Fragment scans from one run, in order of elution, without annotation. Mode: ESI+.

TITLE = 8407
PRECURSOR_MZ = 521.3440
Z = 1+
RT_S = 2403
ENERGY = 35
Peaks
1. 184.066/416
2. 185.219/34
3. 502.332/1000
4. 503.358/470
5. 504.898/25

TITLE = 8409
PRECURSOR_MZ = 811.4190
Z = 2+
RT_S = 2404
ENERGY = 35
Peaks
1. 666.088/113
2. 680.057/449
3. 680.914/94
4. 722.640/144
5. 736.574/1000
6. 737.513/206
7. 788.606/130
8. 801.774/74
9. 1164.529/144
10. 1165.513/114

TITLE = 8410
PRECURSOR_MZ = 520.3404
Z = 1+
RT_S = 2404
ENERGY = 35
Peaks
1. 184.153/332
2. 281.079/26
3. 282.115/40
4. 502.353/1000
5. 503.896/44

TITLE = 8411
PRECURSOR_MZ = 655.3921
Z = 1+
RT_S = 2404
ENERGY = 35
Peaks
1. 401.069/225
2. 413.222/227
3. 414.212/200
4. 415.134/587
5. 416.745/268
6. 487.209/102
7. 489.225/266
8. 622.940/657
9. 637.084/1000
10. 639.229/132

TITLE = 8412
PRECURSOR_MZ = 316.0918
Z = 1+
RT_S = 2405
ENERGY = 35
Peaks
1. 133.085/152
2. 177.214/272
3. 241.788/259
4. 260.937/1000
5. 273.032/347
6. 273.939/269
7. 274.979/413
8. 279.041/160
9. 287.107/198
10. 296.756/174

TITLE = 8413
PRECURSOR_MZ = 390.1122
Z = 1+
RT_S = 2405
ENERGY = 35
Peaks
1. 164.166/161
2. 307.957/1000
3. 334.029/168
4. 343.912/204
5. 349.149/914
6. 362.417/175
7. 371.292/316
8. 372.092/421
9. 374.947/290
10. 375.950/409

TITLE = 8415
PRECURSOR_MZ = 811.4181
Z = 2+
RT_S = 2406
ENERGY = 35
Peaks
1. 666.093/122
2. 679.821/308
3. 680.576/292
4. 722.642/111
5. 736.565/1000
6. 737.544/132
7. 788.163/169
8. 1065.431/80
9. 1164.550/159
10. 1165.597/103

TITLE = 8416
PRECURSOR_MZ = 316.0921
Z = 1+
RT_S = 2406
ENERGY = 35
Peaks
1. 185.007/180
2. 242.264/190
3. 260.969/770
4. 273.003/364
5. 280.301/273
6. 287.763/239
7. 297.206/471
8. 298.245/1000
9. 299.335/114
10. 307.819/109

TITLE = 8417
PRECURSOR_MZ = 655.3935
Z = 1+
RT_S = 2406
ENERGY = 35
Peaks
1. 382.281/167
2. 401.076/159
3. 413.148/290
4. 414.078/393
5. 415.062/684
6. 415.909/143
7. 416.946/286
8. 489.059/364
9. 623.186/805
10. 637.051/1000

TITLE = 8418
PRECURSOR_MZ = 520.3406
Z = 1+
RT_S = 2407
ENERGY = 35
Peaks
1. 184.156/342
2. 281.064/32
3. 282.107/47
4. 502.365/1000
5. 503.929/62
6. 505.142/16

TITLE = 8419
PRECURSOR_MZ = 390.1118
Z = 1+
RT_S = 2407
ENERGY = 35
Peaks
1. 308.005/1000
2. 321.795/510
3. 330.360/201
4. 344.150/284
5. 349.169/964
6. 366.690/464
7. 371.257/472
8. 372.358/680
9. 379.028/232
10. 383.245/241

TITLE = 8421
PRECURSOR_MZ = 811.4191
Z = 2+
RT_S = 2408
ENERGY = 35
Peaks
1. 665.853/74
2. 680.061/437
3. 681.096/91
4. 723.042/90
5. 736.593/1000
6. 737.538/140
7. 788.110/192
8. 1065.452/78
9. 1164.561/166
10. 1165.579/104

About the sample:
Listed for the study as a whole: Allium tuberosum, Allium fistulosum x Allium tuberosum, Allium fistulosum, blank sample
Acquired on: LTQ-FT (Thermo Fisher Scientific)
Sample: organism: Allium fistulosum x Allium tuberosum; cultivar: Nakamidori; tissue: leaf
Project: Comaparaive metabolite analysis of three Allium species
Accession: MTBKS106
